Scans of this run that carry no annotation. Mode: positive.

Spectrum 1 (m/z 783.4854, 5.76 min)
mz,intensity
187.1069,24
236.1979,33
256.1306,56
264.1946,91
274.1426,38
318.2059,55
333.2177,65
351.2297,87
352.2278,22
387.2265,26
402.2380,53
405.2314,100
420.2494,58
421.2513,33
438.2594,37
519.3141,34
520.3068,25
537.3303,39
538.3213,24
632.4014,22
668.4174,52
783.4808,92

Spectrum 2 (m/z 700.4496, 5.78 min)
mz,intensity
159.1130,36
175.0763,17
187.1081,35
231.1688,31
256.1279,38
268.2288,25
278.2116,26
282.2085,20
296.2217,100
297.2234,23
333.2144,33
347.2314,50
365.2420,60
416.2508,39
420.2477,23
434.2608,49
438.2537,24
442.2919,16
452.2708,60
453.2716,21
470.2879,19
551.3401,24

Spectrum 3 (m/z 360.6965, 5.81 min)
mz,intensity
121.0651,27
145.1054,17
195.1097,16
196.0997,19
200.0077,17
205.0898,17
207.0629,18
214.0779,19
236.1206,16
240.1366,16
247.0958,15
252.2064,20
263.1392,15
266.1379,16
282.2534,28
304.1602,43
325.1268,16
327.1700,20
328.6850,19
336.6876,23
341.6888,16
360.6948,100

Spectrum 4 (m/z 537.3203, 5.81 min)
mz,intensity
97.1028,8
106.0514,19
106.0772,5
115.0520,5
119.9935,5
129.0652,12
157.0616,47
158.0421,9
175.0714,30
189.1598,6
239.2362,15
251.1690,5
280.2672,17
308.2587,100
309.2600,28
326.2759,8
358.6637,5
359.6657,5
395.2924,10
413.2981,37
414.3055,6
461.2046,8

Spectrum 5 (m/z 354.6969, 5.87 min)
mz,intensity
100.0752,21
125.0718,19
149.1300,19
186.1482,23
194.0669,21
195.0963,21
225.1173,25
248.1353,23
253.0575,25
256.1562,20
260.1490,26
275.1535,20
296.2943,38
298.1542,38
307.6922,26
315.6785,23
316.7007,24
321.1821,57
334.1921,19
339.2015,49
345.6933,28
354.6924,100

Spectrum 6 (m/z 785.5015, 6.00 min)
mz,intensity
187.1102,34
231.1710,72
256.1304,85
266.2132,45
274.1388,45
284.2216,20
318.1995,18
325.2491,21
335.2310,20
353.2428,65
404.2588,37
405.2375,88
406.2355,27
422.2633,100
423.2703,18
440.2739,46
520.2904,32
521.3299,33
539.3456,60
652.4260,24
670.4434,58
785.5021,74

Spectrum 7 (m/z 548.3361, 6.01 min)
mz,intensity
119.0830,8
130.0689,7
132.0489,13
133.0326,65
133.0605,56
137.1319,7
145.0985,10
150.0568,13
160.0412,12
167.0427,7
174.0207,8
179.0361,32
186.0849,7
202.0166,10
217.0251,14
256.2654,100
257.2621,15
298.2718,10
346.6722,7
353.1392,7
398.2670,10
400.2688,7

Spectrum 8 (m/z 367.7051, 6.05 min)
mz,intensity
205.0971,7
207.1010,7
213.0573,15
238.1161,8
239.1272,10
242.0868,7
252.1314,17
268.2328,8
273.1488,7
304.1972,12
306.1851,9
310.6771,20
311.1629,17
315.6775,7
319.3789,7
325.1327,7
333.2007,9
344.7033,9
346.6798,17
347.2010,8
365.2100,15
367.7068,100

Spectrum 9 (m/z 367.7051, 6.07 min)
mz,intensity
95.0853,15
115.0896,15
166.0881,17
195.0636,15
240.1059,15
253.1448,16
259.9774,15
261.0855,15
264.1108,15
264.1673,15
305.2548,18
308.3008,23
309.6632,16
324.6772,19
329.1945,14
333.6765,14
343.2002,20
346.6812,39
348.6912,34
352.7000,21
355.6995,23
367.7048,100

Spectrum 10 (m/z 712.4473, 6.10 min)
mz,intensity
146.1203,22
159.1159,35
195.0828,25
231.1724,46
256.1319,77
268.2311,30
274.1386,23
282.1108,29
292.2274,52
296.2213,43
308.2232,100
309.2251,34
326.2368,31
347.2323,30
377.2430,49
395.2583,30
405.2330,21
416.2548,26
430.2778,27
434.2623,40
446.2674,23
464.2682,40

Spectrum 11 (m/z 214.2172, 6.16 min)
mz,intensity
102.0905,8
137.0990,13
144.1350,6
163.1468,7
166.9832,7
170.1805,8
176.8195,4
214.2191,100

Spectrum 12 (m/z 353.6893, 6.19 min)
mz,intensity
95.0901,7
97.0660,5
137.0009,4
182.1208,10
194.0907,4
210.0658,4
212.1011,4
212.2327,5
231.0708,4
236.1314,6
264.1041,5
269.1219,4
288.0808,4
319.1668,6
320.1738,4
324.2048,5
331.1710,4
338.1930,4
338.6793,7
339.3197,7
343.1639,6
353.6872,100

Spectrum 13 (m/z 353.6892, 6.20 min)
mz,intensity
109.0785,12
114.1230,7
181.0625,6
196.1351,7
200.1301,7
213.0887,8
223.0513,6
226.1221,5
229.1075,6
232.1245,8
244.1310,9
247.1372,5
293.6798,8
319.1697,16
320.1699,9
330.6885,14
333.1858,5
335.6653,7
338.6858,8
344.6891,9
345.1805,6
353.6876,100

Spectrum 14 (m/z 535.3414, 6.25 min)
mz,intensity
115.0219,7
120.0657,9
133.0341,26
150.0603,15
160.0435,7
171.0773,55
172.0808,7
179.0376,37
180.0377,4
204.0337,6
206.0476,6
221.0620,4
239.2381,6
256.2646,100
257.2687,20
284.2418,4
298.2786,5
388.2869,7
398.2747,4
409.3071,11
441.2778,5
533.4146,4

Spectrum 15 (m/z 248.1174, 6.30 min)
mz,intensity
105.0688,27
123.0217,16
124.0875,20
148.1259,25
157.0514,16
159.0299,23
167.0039,69
176.1210,20
185.0138,100
186.0061,20
193.1196,40
194.0242,19
202.0615,19
203.0206,67
204.0326,16
207.0891,18
221.0236,18
223.0369,22
232.0042,20

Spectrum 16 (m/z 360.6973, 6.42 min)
mz,intensity
141.9817,9
156.0524,13
169.0643,8
184.0478,9
198.0748,9
213.0601,16
226.0827,9
237.1772,9
248.0579,10
249.0982,8
261.1353,9
272.1395,11
285.0880,10
302.2919,10
321.6905,10
322.6884,15
336.6760,14
337.2524,9
337.6886,10
345.6990,15
351.6902,21
360.6941,100

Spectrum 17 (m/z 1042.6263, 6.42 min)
mz,intensity
405.2330,3
682.4395,8
683.4358,4
701.4091,100
701.9131,89
702.4109,39
702.9191,13
703.4131,8
703.9001,5
720.3835,17
721.3900,7

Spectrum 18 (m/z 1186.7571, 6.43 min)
mz,intensity
150.0600,7
179.0370,15
256.2640,42
388.2907,30
389.2896,15
391.2159,7
398.2730,16
405.2320,14
416.2820,100
417.2850,25
418.2836,11
419.2488,10
434.2673,6
452.2781,5
505.3287,26
506.3268,15
533.3298,5
551.3398,6
664.4214,9
665.4333,6
682.4357,34
683.4294,10

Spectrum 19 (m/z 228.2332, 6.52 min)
mz,intensity
97.0631,6
102.0903,18
103.0944,4
109.1030,5
110.0160,3
116.1060,7
130.1193,6
139.1120,3
144.1420,5
145.0990,3
157.0997,4
167.9942,3
168.9890,3
169.9907,20
170.9937,4
171.0402,3
186.1801,3
200.1870,2
202.1355,3
211.2030,3
228.2321,100

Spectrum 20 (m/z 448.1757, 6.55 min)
mz,intensity
131.0911,4
157.0104,4
157.9967,3
162.0282,5
169.0400,3
177.1395,4
180.0652,4
189.0772,4
197.0779,4
211.0620,4
234.0031,4
247.2019,4
248.1638,6
288.2183,4
359.1314,3
359.1684,4
404.1868,100
405.1890,40
406.1695,4
406.1933,4
446.2386,4
448.1738,20

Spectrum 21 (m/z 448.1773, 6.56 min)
mz,intensity
119.0507,5
128.0710,5
131.0770,4
132.0459,5
135.0885,6
155.0168,5
156.0100,4
158.0147,5
179.0140,15
190.0318,5
199.0976,6
249.0658,7
253.1597,4
259.0747,4
273.1566,6
289.2917,5
324.2679,4
364.0938,6
404.1867,100
405.1935,41
406.2035,8
448.1742,30

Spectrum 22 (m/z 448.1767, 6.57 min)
mz,intensity
107.0767,5
109.1012,4
117.0887,4
161.0316,3
183.0027,3
187.1480,3
193.0527,4
195.1128,4
210.1362,3
232.0452,4
233.0470,3
239.1402,3
251.1534,4
273.0617,4
292.1548,4
341.3326,3
371.2428,4
404.1875,100
405.1902,20
406.1618,3
406.1917,5
448.1769,71

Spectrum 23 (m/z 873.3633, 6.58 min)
mz,intensity
404.1860,35
405.1878,6
448.1761,100
449.1780,24
450.1750,7

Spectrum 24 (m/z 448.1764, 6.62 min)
mz,intensity
163.0155,4
179.0105,6
232.0434,4
404.1866,89
405.1902,20
406.1876,4
448.1770,100

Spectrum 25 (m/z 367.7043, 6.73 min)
mz,intensity
107.0499,13
111.0937,11
177.0543,12
187.0598,12
191.2318,11
207.1381,14
252.1203,12
252.1438,14
258.1531,13
273.1577,12
291.2436,18
311.1650,16
311.6665,13
327.0752,13
329.1846,13
341.2158,13
347.2144,19
352.7014,12
353.1912,14
359.1956,21
365.2021,12
367.7083,100

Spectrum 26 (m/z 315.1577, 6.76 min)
mz,intensity
99.0438,6
102.0465,11
111.1172,5
123.1177,6
124.1181,5
136.0892,6
143.0835,8
146.1051,5
183.1379,5
196.1677,4
205.0369,4
208.0521,6
213.1597,7
214.1280,7
233.0775,12
245.0756,11
246.0819,5
296.2889,6
296.3304,100
297.3369,18
313.2081,8
315.1599,9

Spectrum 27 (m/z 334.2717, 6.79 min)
mz,intensity
120.0795,14
127.0757,11
136.1757,6
137.0945,12
149.0535,13
166.9915,18
168.0029,13
177.0508,13
182.1159,11
191.9175,7
193.1565,10
218.8628,7
223.1077,7
231.0807,8
240.2693,42
243.1740,7
253.1596,12
253.2297,6
256.2087,13
309.2301,12
332.3242,6
334.2753,100

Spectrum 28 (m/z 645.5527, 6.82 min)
mz,intensity
283.2630,10
334.2722,100
335.2763,22
336.2798,3

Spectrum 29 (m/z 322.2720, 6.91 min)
mz,intensity
131.0842,15
167.9921,35
183.0557,17
187.0978,15
194.0428,9
206.0953,12
211.1949,13
259.1605,19
267.1035,12
274.2025,28
277.1813,13
288.1998,8
302.1911,19
309.2321,14
316.2678,6
317.1473,17
320.1116,14
322.2698,100

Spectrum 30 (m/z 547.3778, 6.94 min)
mz,intensity
115.0239,6
132.1057,8
133.0319,21
150.0592,13
172.0771,4
179.0382,30
188.0814,4
233.0965,7
234.1472,5
239.2350,8
256.2636,100
257.2666,23
274.1178,6
280.2646,4
284.2331,5
298.2757,6
312.2347,6
371.2642,6
388.2841,11
398.2718,8
416.2802,7
488.3004,7

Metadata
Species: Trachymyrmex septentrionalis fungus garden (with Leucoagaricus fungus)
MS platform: maXis
Latitude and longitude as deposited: 34.58 N, 78.45 W
Health: healthy
Extract: dichloromethane-methanol 2:1
Setting: North Carolina (colony collection site)
Method: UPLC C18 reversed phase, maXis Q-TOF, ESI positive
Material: fungus garden
Data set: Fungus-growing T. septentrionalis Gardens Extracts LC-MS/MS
